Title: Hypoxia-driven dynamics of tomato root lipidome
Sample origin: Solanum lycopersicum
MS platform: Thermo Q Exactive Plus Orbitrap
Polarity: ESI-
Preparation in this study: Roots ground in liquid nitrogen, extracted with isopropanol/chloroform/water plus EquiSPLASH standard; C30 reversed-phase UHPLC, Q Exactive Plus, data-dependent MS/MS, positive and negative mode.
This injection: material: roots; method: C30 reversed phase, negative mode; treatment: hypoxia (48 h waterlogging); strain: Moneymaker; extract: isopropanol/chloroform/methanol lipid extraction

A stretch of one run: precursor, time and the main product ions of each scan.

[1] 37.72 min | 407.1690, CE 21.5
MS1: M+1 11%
strong (>30%): 112.984
medium (5-30%): 68.994
weak (<5%): 333.154

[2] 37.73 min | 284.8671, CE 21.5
strong (>30%): 252.877
medium (5-30%): 158.890 112.984

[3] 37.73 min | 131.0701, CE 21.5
strong (>30%): 131.070 87.044 85.064
medium (5-30%): 113.925 94.871 113.023 79.111

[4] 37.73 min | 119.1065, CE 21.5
strong (>30%): 61.987

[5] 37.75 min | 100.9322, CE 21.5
strong (>30%): 100.932
weak (<5%): 57.033 96.938

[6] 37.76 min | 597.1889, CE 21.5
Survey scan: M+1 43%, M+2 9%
strong (>30%): 158.974 115.919
medium (5-30%): 112.984 100.932 91.020
weak (<5%): 521.913 417.160 133.067 220.037 192.975 78.098

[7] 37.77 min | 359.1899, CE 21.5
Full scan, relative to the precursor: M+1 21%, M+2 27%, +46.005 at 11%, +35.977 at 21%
strong (>30%): 233.166 112.984 295.182
medium (5-30%): 166.957 315.239 70.017

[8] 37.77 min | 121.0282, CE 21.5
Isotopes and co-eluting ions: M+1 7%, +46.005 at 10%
strong (>30%): 121.028
medium (5-30%): 70.263
weak (<5%): 75.483 94.029 54.712 89.234 61.665

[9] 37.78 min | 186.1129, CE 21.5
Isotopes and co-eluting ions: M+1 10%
strong (>30%): 186.113 125.096 158.892
medium (5-30%): 142.897
weak (<5%): 77.054 129.054 161.844 51.904

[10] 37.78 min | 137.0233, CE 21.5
strong (>30%): 93.033 137.023 70.925
medium (5-30%): 108.020 93.044

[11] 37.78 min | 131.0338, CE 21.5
strong (>30%): 87.044 131.034 85.064 113.925
medium (5-30%): 91.053 113.906

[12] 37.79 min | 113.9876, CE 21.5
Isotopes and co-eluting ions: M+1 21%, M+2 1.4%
strong (>30%): 68.994 69.998
medium (5-30%): 113.988 59.049
weak (<5%): 57.033

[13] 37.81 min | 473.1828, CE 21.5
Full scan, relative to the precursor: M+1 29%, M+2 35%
strong (>30%): 112.984
medium (5-30%): 68.994
weak (<5%): 52.987

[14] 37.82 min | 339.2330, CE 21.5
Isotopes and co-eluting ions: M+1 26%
strong (>30%): 339.233
weak (<5%): 163.111

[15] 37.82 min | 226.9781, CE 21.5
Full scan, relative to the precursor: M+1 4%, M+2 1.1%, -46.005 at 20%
strong (>30%): 112.984
medium (5-30%): 68.994

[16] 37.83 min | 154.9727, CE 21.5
strong (>30%): 112.984
medium (5-30%): 60.986 68.994 58.990
weak (<5%): 154.973 101.037

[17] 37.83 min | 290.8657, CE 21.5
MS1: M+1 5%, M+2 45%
strong (>30%): 258.876
medium (5-30%): 164.888

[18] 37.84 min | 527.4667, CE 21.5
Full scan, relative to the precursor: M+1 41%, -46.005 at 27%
strong (>30%): 527.467
weak (<5%): 112.984 241.913 212.910 435.421 93.016 91.020 199.850 289.009 199.087

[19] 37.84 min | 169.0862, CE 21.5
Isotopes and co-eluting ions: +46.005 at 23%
strong (>30%): 69.012 125.096 169.086
medium (5-30%): 97.064 125.059 71.049
weak (<5%): 55.014

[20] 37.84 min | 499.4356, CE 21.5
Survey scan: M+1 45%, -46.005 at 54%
strong (>30%): 499.435
medium (5-30%): 112.984
weak (<5%): 71.074 71.070 407.391 71.077 327.212 402.787 83.983 251.290

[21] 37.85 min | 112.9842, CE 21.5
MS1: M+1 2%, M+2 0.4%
strong (>30%): 68.994
medium (5-30%): 112.984 68.927

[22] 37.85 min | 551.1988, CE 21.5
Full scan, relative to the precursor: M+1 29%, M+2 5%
strong (>30%): 112.984
medium (5-30%): 68.994

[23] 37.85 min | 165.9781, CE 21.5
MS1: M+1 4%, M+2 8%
strong (>30%): 165.978
weak (<5%): 57.974

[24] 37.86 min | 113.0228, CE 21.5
strong (>30%): 68.994

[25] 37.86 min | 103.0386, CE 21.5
strong (>30%): 57.033
medium (5-30%): 59.049 103.039 59.012

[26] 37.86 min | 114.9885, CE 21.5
strong (>30%): 68.994
medium (5-30%): 99.924 71.012 114.988 97.930
weak (<5%): 57.033

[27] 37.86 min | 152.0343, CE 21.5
strong (>30%): 152.034
weak (<5%): 108.044 109.065 69.097 52.979

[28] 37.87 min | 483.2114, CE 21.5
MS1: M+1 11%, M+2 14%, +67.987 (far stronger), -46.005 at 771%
strong (>30%): 158.975 112.984 71.070 115.920 71.074
medium (5-30%): 71.078 460.675 319.075 423.816 157.038 143.832 59.012

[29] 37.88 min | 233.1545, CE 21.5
strong (>30%): 233.155 200.939 201.940
medium (5-30%): 138.999 112.984 159.893 188.941 157.884 158.892
weak (<5%): 200.866 201.864 158.883 176.942 83.049 145.923 116.920 147.133 189.940 80.065

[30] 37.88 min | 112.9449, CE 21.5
strong (>30%): 68.994

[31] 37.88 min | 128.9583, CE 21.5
strong (>30%): 85.028
medium (5-30%): 101.023

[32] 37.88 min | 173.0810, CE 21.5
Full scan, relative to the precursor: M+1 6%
strong (>30%): 173.081 111.080
medium (5-30%): 112.984 59.012 156.894 78.953
weak (<5%): 127.112 155.886 57.033 129.091 109.000

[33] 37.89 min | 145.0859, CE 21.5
strong (>30%): 115.919 101.059 83.049
medium (5-30%): 100.932 145.085 99.080 116.919 99.924
weak (<5%): 101.933

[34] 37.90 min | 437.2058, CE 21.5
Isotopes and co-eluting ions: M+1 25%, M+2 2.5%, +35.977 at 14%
strong (>30%): 112.984
medium (5-30%): 68.994

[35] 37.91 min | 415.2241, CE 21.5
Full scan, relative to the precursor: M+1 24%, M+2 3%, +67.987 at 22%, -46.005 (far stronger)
strong (>30%): 112.984 212.909 242.914 140.147

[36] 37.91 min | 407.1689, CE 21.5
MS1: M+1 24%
strong (>30%): 112.984
medium (5-30%): 68.994
weak (<5%): 233.030

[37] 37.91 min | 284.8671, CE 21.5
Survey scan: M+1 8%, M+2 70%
strong (>30%): 252.877
medium (5-30%): 158.890 112.984

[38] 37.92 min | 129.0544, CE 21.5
strong (>30%): 85.028 71.071 71.075 61.987 129.054 71.065 101.023 71.078
medium (5-30%): 86.874

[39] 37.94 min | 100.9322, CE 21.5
strong (>30%): 100.932
weak (<5%): 57.033 60.089

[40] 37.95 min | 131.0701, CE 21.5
strong (>30%): 68.921
medium (5-30%): 87.044 131.070 85.064 113.925 113.023
weak (<5%): 50.917 52.063
